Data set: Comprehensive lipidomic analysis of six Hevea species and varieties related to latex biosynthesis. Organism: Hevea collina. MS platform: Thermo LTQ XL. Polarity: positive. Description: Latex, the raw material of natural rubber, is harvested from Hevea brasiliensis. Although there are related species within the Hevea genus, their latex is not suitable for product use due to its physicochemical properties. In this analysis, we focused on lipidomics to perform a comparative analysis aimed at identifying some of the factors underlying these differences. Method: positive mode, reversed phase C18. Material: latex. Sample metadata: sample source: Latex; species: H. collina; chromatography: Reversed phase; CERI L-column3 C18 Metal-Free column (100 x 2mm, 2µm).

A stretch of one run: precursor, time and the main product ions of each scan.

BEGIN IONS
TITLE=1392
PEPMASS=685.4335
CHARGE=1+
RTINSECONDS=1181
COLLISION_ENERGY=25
685.6896 1
685.4346 100
685.1974 1
685.1487 1
685.0908 1
END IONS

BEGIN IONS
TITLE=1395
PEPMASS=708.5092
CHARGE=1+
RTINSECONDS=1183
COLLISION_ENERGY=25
708.5102 20
663.4524 100
607.3901 58
551.3278 50
495.2651 38
439.2020 3
END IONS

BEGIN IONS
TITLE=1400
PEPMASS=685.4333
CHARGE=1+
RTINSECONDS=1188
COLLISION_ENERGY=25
685.6263 1
685.4347 100
685.1976 1
685.1443 1
685.0348 1
END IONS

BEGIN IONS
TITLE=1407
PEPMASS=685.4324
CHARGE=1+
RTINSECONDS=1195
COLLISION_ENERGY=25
685.4344 100
470.8567 1
353.3043 1
325.9226 1
293.9341 1
288.1374 1
235.1946 1
160.9992 1
134.1348 1
117.9701 1
END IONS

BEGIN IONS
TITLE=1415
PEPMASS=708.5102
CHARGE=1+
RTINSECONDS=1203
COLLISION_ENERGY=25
708.5099 23
663.4516 100
607.3893 53
551.3270 43
495.2651 26
END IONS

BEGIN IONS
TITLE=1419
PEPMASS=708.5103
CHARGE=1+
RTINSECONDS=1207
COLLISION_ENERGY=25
708.5106 21
663.4516 100
607.3892 53
551.3270 41
495.2654 30
439.2044 2
END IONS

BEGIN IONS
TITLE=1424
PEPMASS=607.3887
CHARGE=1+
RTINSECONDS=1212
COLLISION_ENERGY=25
607.3899 84
605.5280 61
551.3290 73
525.6578 13
509.9929 13
495.2655 100
465.9507 13
445.1500 14
439.2030 42
426.7907 16
366.7296 12
264.2980 13
127.1099 11
119.1056 11
END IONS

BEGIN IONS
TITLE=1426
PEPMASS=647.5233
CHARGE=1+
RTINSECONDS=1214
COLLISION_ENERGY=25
647.5223 100
629.5158 21
579.5340 8
433.9772 9
365.2696 36
339.2896 59
291.2314 86
223.0591 7
168.9388 9
133.8678 7
112.8889 7
END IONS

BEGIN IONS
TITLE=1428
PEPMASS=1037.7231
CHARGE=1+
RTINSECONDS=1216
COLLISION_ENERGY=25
1037.7233 100
1035.7102 19
1019.7205 24
905.6168 12
799.9376 9
590.4210 8
406.1035 8
384.3473 8
316.1591 13
302.1733 7
256.0201 9
218.8833 8
200.1005 8
143.0475 8
142.1812 7
117.0020 9
END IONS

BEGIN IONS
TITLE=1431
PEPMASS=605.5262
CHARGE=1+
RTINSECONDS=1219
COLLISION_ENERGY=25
605.5274 100
442.1973 6
439.3210 6
424.2546 7
420.1237 6
347.8411 6
285.0780 6
281.3141 6
194.7778 7
182.2104 6
END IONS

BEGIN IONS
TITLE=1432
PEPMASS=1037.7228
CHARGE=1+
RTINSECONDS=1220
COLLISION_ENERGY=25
1037.7261 100
569.4722 16
540.5240 16
510.3983 15
224.9531 15
202.2444 16
191.2153 15
186.0839 15
181.1146 16
169.2130 17
165.1248 18
108.1148 13
END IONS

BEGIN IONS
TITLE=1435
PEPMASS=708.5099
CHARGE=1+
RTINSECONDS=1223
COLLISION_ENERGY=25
706.4648 4
663.4517 100
607.3895 37
551.3275 16
495.2658 5
END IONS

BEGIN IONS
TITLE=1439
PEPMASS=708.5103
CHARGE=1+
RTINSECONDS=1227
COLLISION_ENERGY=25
708.5083 4
706.4682 3
663.4512 100
607.3891 34
551.3291 20
495.2617 5
END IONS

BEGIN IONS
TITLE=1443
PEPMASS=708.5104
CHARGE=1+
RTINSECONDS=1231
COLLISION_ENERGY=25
708.5148 4
663.4521 100
612.8563 3
607.3881 36
581.8818 3
563.1105 3
551.3271 18
495.2701 6
465.7399 4
344.0010 3
244.1588 3
194.1398 3
188.7821 3
142.8644 3
124.8972 3
109.8498 3
END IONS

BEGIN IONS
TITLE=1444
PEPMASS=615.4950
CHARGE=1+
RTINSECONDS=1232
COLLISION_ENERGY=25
615.4935 100
499.8099 4
451.3748 3
427.2269 3
344.0769 3
338.9630 4
END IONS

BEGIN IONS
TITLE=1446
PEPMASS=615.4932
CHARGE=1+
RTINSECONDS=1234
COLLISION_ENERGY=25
615.4949 100
555.9667 4
510.4262 3
248.8552 4
206.2227 3
141.9169 5
111.0924 3
103.1034 4
END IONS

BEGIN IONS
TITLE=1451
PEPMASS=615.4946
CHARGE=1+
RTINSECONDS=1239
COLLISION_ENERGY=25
615.4936 100
532.5412 6
504.6562 6
211.0412 7
109.0730 6
END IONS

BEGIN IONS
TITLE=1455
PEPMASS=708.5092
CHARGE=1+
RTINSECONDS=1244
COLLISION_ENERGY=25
701.2544 13
663.4519 100
607.3948 38
551.3246 27
461.4527 12
428.8084 11
263.2915 11
176.1333 9
173.8426 9
END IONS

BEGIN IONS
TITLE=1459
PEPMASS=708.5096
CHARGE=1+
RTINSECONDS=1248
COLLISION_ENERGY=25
663.4512 100
607.3918 43
601.1434 12
555.3741 10
551.3264 38
495.2676 14
404.7985 12
380.7459 10
368.2892 11
291.1270 11
282.6886 11
150.1856 12
END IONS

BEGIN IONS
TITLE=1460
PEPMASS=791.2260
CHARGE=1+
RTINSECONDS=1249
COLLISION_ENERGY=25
791.2249 100
789.2033 28
755.7618 13
538.1768 11
504.9295 12
498.5692 12
256.1350 11
219.1640 13
213.1908 13
213.0535 48
193.8462 13
182.2285 12
167.1679 14
155.1662 12
121.0278 76
104.0390 10
END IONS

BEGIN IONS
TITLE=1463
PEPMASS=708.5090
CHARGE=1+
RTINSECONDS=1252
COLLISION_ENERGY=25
708.5193 16
663.4540 100
607.3870 55
588.2114 15
551.3473 18
469.4842 14
414.4460 15
351.2034 18
117.8620 13
END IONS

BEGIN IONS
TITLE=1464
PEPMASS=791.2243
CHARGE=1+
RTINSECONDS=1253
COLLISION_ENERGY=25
791.2252 100
789.2039 21
697.1845 25
687.1552 13
681.7522 13
563.5944 13
436.8408 16
270.7733 13
213.8061 18
213.0536 59
128.0710 13
121.0279 87
END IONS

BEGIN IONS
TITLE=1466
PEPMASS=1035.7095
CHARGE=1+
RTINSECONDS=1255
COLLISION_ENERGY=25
1035.7085 25
1017.6972 100
954.3212 7
836.1447 6
724.9222 6
701.0803 6
674.9127 6
603.2372 7
533.8931 6
518.5775 8
469.6795 7
376.0133 6
282.8890 6
251.1919 6
158.0675 7
108.8809 5
END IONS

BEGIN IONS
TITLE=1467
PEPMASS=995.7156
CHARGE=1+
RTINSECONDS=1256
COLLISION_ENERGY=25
993.2779 87
993.2100 86
875.0901 92
850.3236 100
644.5639 86
548.6267 82
501.2558 69
307.1628 70
143.0612 78
111.1080 73
108.9612 86
END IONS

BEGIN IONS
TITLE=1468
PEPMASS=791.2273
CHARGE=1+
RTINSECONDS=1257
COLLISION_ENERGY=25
791.2238 97
789.2059 30
543.3586 13
503.1946 13
418.3242 14
249.1384 16
229.9375 15
213.0533 58
189.9867 13
175.2005 15
168.0342 12
121.0277 100
119.1210 12
END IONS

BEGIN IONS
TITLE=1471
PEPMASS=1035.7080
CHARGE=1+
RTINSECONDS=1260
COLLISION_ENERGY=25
1035.7126 14
1033.6826 6
1017.6965 100
855.0573 4
731.2301 4
652.6298 4
559.9498 3
525.7767 4
472.4200 4
383.2472 3
292.3005 4
227.9233 3
215.1128 4
204.1868 4
123.1239 4
END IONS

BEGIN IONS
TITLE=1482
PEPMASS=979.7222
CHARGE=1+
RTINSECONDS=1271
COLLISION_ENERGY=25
979.7147 21
961.6989 24
808.6401 11
799.3200 10
769.6794 9
756.0487 9
689.4969 12
678.6100 11
671.4857 91
659.4136 10
655.4937 16
653.4718 16
381.2621 39
347.2589 17
344.3161 10
325.2362 21
307.2262 100
305.2101 14
291.2302 82
289.2155 45
185.0822 10
172.1976 9
149.0760 9
122.8911 10
121.0246 10
112.1136 11
102.9778 8
END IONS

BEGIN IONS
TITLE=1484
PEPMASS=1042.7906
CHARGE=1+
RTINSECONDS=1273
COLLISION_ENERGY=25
731.3821 47
671.4944 70
369.7573 34
307.2269 81
291.2310 100
276.8862 36
194.9773 37
153.0557 33
103.9967 34
END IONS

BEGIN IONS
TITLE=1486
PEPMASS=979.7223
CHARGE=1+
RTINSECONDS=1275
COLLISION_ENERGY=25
979.7181 29
961.7071 31
716.5932 8
702.7908 6
689.4958 21
671.4834 94
655.4843 19
653.4791 23
624.6342 7
451.6536 7
381.2614 28
347.2587 22
325.2350 14
307.2262 100
291.2307 80
289.2139 36
269.2546 7
225.1022 7
193.9281 7
171.0968 8
END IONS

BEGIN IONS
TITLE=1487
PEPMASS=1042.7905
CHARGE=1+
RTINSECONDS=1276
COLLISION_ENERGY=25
831.8109 41
733.6836 46
671.4928 85
668.6448 42
502.5426 46
446.2630 46
443.2654 51
441.1173 46
410.1317 51
307.2252 96
291.2298 100
273.1750 46
240.9610 51
237.8290 37
201.1081 45
198.1996 46
156.8880 47
END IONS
